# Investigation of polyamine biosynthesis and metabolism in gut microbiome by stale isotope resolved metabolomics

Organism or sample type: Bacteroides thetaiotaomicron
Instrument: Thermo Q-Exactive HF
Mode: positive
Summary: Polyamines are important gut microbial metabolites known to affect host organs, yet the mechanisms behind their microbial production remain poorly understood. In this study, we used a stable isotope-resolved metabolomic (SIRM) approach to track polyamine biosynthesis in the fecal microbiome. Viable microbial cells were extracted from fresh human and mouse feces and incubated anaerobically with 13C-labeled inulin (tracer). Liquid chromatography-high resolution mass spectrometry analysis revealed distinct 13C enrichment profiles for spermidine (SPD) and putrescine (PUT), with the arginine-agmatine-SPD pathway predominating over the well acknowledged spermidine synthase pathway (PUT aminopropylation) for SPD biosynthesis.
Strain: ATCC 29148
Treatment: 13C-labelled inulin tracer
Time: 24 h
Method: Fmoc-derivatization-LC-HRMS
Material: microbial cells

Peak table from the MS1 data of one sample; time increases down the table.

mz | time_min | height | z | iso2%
321.1596 | 5.56 | 9.7e5 | 1 | -
111.0394 | 5.57 | 3.8e6 | - | -
356.1356 | 5.57 | 8.1e5 | - | -
341.1860 | 5.58 | 2.6e6 | 1 | -
346.1550 | 5.58 | 1.5e6 | 1 | -
390.1448 | 5.58 | 8.0e5 | 1 | -
91.0547 | 5.59 | 4.0e6 | - | -
397.1871 | 5.59 | 2.1e6 | - | -
433.1226 | 5.59 | 1.8e6 | 1 | -
252.0543 | 5.59 | 1.6e6 | - | -
267.0638 | 5.59 | 1.4e6 | - | -
239.0688 | 5.59 | 1.0e6 | - | -
339.1701 | 5.59 | 9.1e5 | - | -
451.1332 | 5.60 | 1.1e6 | - | -
88.0236 | 5.61 | 1.8e6 | - | -
532.2963 | 5.64 | 4.8e6 | 1 | -
257.0597 | 5.64 | 3.8e6 | - | -
289.0763 | 5.64 | 3.7e6 | 1 | -
261.0814 | 5.64 | 1.2e6 | 1 | -
340.1029 | 5.64 | 1.1e6 | - | -
395.0113 | 5.64 | 8.7e5 | - | -
379.1233 | 5.65 | 5.6e6 | - | -
143.9969 | 5.65 | 1.8e6 | - | -
101.0795 | 5.65 | 1.7e6 | - | -
537.2518 | 5.65 | 1.2e6 | - | -
367.0500 | 5.65 | 9.5e5 | - | -
91.0547 | 5.66 | 4.7e6 | 1 | -
234.0438 | 5.66 | 3.5e6 | 1 | -
281.0262 | 5.66 | 9.7e5 | - | -
256.0760 | 5.66 | 7.1e5 | - | -
221.0121 | 5.67 | 2.0e6 | - | -
84.9603 | 5.67 | 1.9e6 | - | -
397.2116 | 5.67 | 1.1e6 | - | -
118.9840 | 5.67 | 1.1e6 | - | -
162.0914 | 5.67 | 1.1e6 | - | -
297.0699 | 5.67 | 1.0e6 | 1 | -
273.0320 | 5.67 | 8.9e5 | - | -
220.0549 | 5.68 | 6.5e6 | 1 | -
300.1707 | 5.68 | 3.0e6 | - | -
275.0703 | 5.68 | 2.4e6 | 1 | -
216.0333 | 5.68 | 1.3e6 | - | -
241.0821 | 5.68 | 1.1e6 | - | -
380.1269 | 5.68 | 1.1e6 | - | -
160.0757 | 5.68 | 9.9e5 | - | -
144.0808 | 5.68 | 8.9e5 | - | -
410.2437 | 5.69 | 3.6e6 | 1 | 12
91.0547 | 5.70 | 4.6e6 | 1 | -
88.0236 | 5.70 | 1.5e6 | - | -
240.0611 | 5.70 | 8.1e5 | - | -
102.0134 | 5.73 | 4.3e6 | - | -
576.3225 | 5.75 | 3.2e6 | 1 | -
451.1976 | 5.75 | 3.0e6 | 1 | -
259.0970 | 5.76 | 1.8e6 | 1 | -
88.0237 | 5.76 | 1.6e6 | - | -
323.1754 | 5.77 | 3.5e6 | 1 | -
342.2638 | 5.77 | 2.5e6 | 1 | -
425.2190 | 5.78 | 9.6e5 | - | -
215.1180 | 5.78 | 8.3e5 | - | -
185.1285 | 5.79 | 7.4e5 | - | -
79.0185 | 5.80 | 3.1e6 | - | -
367.2018 | 5.80 | 1.6e6 | - | -
157.1336 | 5.80 | 8.8e5 | - | -
304.8724 | 5.80 | 7.0e5 | - | -
326.1757 | 5.82 | 1.8e6 | - | -
81.2965 | 5.82 | 1.6e6 | - | -
523.2559 | 5.82 | 9.6e5 | - | -
307.1441 | 5.82 | 8.0e5 | - | -
277.1750 | 5.82 | 7.0e5 | - | -
178.0789 | 5.83 | 4.0e6 | 1 | -
620.3487 | 5.83 | 1.9e6 | 1 | -
351.2067 | 5.83 | 1.4e6 | 1 | -
81.2980 | 5.83 | 9.4e5 | - | -
278.1782 | 5.84 | 2.4e6 | - | -
234.1159 | 5.84 | 7.9e5 | - | -
102.0134 | 5.86 | 6.8e6 | - | -
98.5125 | 5.87 | 2.0e6 | - | -
114.0917 | 5.87 | 1.4e6 | - | -
265.2356 | 5.88 | 2.0e6 | - | -
466.2338 | 5.88 | 1.6e6 | 1 | -
191.1179 | 5.88 | 1.2e6 | 1 | -
219.1129 | 5.88 | 9.8e5 | - | -
118.0865 | 5.89 | 1.5e6 | - | -
102.0342 | 5.91 | 3.4e6 | - | -
220.1778 | 5.91 | 1.2e6 | - | -
452.1817 | 5.91 | 8.3e5 | - | -
228.1788 | 5.92 | 1.9e6 | - | -
328.1815 | 5.92 | 1.1e6 | 1 | -
202.1438 | 5.92 | 7.6e5 | - | -
381.2172 | 5.93 | 2.2e6 | - | -
355.1652 | 5.93 | 2.1e6 | 1 | -
246.2428 | 5.95 | 5.6e6 | 1 | -
82.5377 | 5.95 | 2.9e6 | - | -
538.2483 | 5.95 | 2.0e6 | 1 | 23
603.2306 | 5.95 | 1.4e6 | 1 | 21
191.0836 | 5.95 | 1.1e6 | - | -
391.1649 | 5.95 | 1.1e6 | 1 | -
362.1653 | 5.95 | 9.5e5 | - | -
664.3751 | 5.95 | 9.3e5 | 1 | -
360.1708 | 5.95 | 8.6e5 | 1 | -
179.5756 | 5.95 | 7.7e5 | - | -
472.2906 | 5.96 | 3.0e6 | - | -
407.2327 | 5.96 | 1.6e6 | 1 | -
312.1343 | 5.99 | 1.7e6 | - | -
290.2689 | 6.00 | 1.8e6 | 1 | -
473.2939 | 6.00 | 8.5e5 | 1 | -
98.5125 | 6.01 | 1.9e6 | - | -
102.5095 | 6.01 | 1.4e6 | - | -
257.0808 | 6.01 | 1.0e6 | 1 | -
171.1492 | 6.05 | 1.5e6 | 1 | -
395.2330 | 6.05 | 1.4e6 | 1 | 16
262.2377 | 6.06 | 7.6e5 | - | -
422.2437 | 6.07 | 1.2e6 | 1 | -
262.1051 | 6.09 | 1.5e6 | - | -
272.0892 | 6.09 | 1.4e6 | 1 | -
98.5124 | 6.10 | 1.7e6 | - | -
244.0945 | 6.10 | 8.3e5 | - | -
371.1874 | 6.11 | 1.3e6 | 1 | -
396.3262 | 6.14 | 2.3e6 | 1 | -
195.0806 | 6.14 | 8.4e5 | 1 | -
482.2652 | 6.15 | 1.1e6 | 1 | -
378.1449 | 6.17 | 5.1e6 | 1 | 3
287.0914 | 6.17 | 2.9e6 | - | -
84.9603 | 6.17 | 1.7e6 | - | -
198.0010 | 6.17 | 1.4e6 | - | -
236.1282 | 6.18 | 1.8e6 | 1 | 20
240.1231 | 6.20 | 1.2e6 | - | -
166.0864 | 6.20 | 9.8e5 | - | -
383.1966 | 6.20 | 8.8e5 | - | -
295.1442 | 6.21 | 3.4e6 | 1 | -
120.0810 | 6.21 | 1.1e6 | - | -
88.0237 | 6.21 | 9.2e5 | - | -
274.1073 | 6.21 | 8.4e5 | - | -
350.1863 | 6.22 | 2.2e6 | 1 | -
579.3179 | 6.22 | 7.4e5 | 1 | -
308.1340 | 6.24 | 7.2e5 | - | -
106.9923 | 6.25 | 1.0e6 | - | -
159.0653 | 6.26 | 2.3e6 | 1 | -
313.0895 | 6.26 | 7.6e5 | - | -
130.0653 | 6.27 | 1.8e6 | - | -
114.0917 | 6.27 | 1.4e6 | - | -
336.1654 | 6.27 | 1.1e6 | 1 | -
82.5377 | 6.29 | 2.6e6 | - | -
130.0653 | 6.31 | 2.3e6 | - | -
263.1262 | 6.31 | 9.9e5 | - | -
309.0870 | 6.32 | 1.1e6 | 1 | -
262.1228 | 6.34 | 4.3e6 | - | -
88.0237 | 6.35 | 8.9e5 | - | -
130.0653 | 6.36 | 3.2e6 | - | -
414.3368 | 6.38 | 1.5e6 | - | -
364.2020 | 6.39 | 6.2e6 | 1 | 3
81.5212 | 6.39 | 1.4e6 | - | -
430.2491 | 6.40 | 4.5e6 | 1 | 5
188.0473 | 6.41 | 7.1e5 | - | -
102.0343 | 6.45 | 5.6e6 | - | -
82.5377 | 6.45 | 2.7e6 | - | -
425.2070 | 6.45 | 2.0e6 | 1 | -
144.0430 | 6.45 | 1.5e6 | - | -
190.9794 | 6.45 | 1.1e6 | - | -
452.1818 | 6.46 | 2.4e6 | 1 | -
228.0812 | 6.51 | 6.2e6 | 1 | -
125.9865 | 6.51 | 4.6e6 | - | -
262.0656 | 6.51 | 3.5e6 | - | -
613.3024 | 6.51 | 3.1e6 | 1 | 8
167.0129 | 6.51 | 2.6e6 | - | -
280.0762 | 6.51 | 2.1e6 | - | -
230.0880 | 6.51 | 1.9e6 | 1 | 14
200.0863 | 6.51 | 1.5e6 | 1 | -
298.1596 | 6.51 | 8.9e5 | 1 | -
332.1438 | 6.51 | 8.2e5 | 1 | -
218.0969 | 6.52 | 1.7e6 | 1 | 7
143.9969 | 6.52 | 1.6e6 | - | -
114.0917 | 6.54 | 1.7e6 | - | -
246.0918 | 6.54 | 1.5e6 | 1 | -
252.0812 | 6.54 | 1.4e6 | 1 | -
360.1595 | 6.54 | 1.1e6 | 1 | -
245.0810 | 6.55 | 4.9e6 | 1 | -
434.1713 | 6.55 | 3.1e6 | 1 | 5
439.2229 | 6.59 | 1.1e6 | 1 | 17
356.0710 | 6.60 | 1.3e6 | 1 | -
206.0469 | 6.60 | 8.6e5 | - | -
102.0135 | 6.63 | 6.9e6 | - | -
235.1232 | 6.65 | 1.1e6 | - | -
114.0917 | 6.66 | 1.7e6 | - | -
118.0866 | 6.66 | 1.5e6 | 1 | -
139.4972 | 6.66 | 1.1e6 | - | -
241.0972 | 6.66 | 9.3e5 | 1 | -
192.9764 | 6.66 | 7.0e5 | - | -
102.0343 | 6.68 | 5.0e6 | - | -
82.5377 | 6.68 | 3.1e6 | - | -
81.5212 | 6.68 | 1.3e6 | - | -
102.5096 | 6.69 | 1.5e6 | - | -
130.0652 | 6.70 | 4.1e6 | - | -
245.1075 | 6.71 | 8.7e5 | 1 | -
172.0758 | 6.72 | 4.1e6 | 1 | -
118.0654 | 6.72 | 8.6e5 | - | -
161.0502 | 6.73 | 2.9e6 | - | -
247.1231 | 6.73 | 2.4e6 | - | -
118.0865 | 6.73 | 1.5e6 | - | -
144.0809 | 6.73 | 9.7e5 | - | -
102.0343 | 6.74 | 5.3e6 | - | -
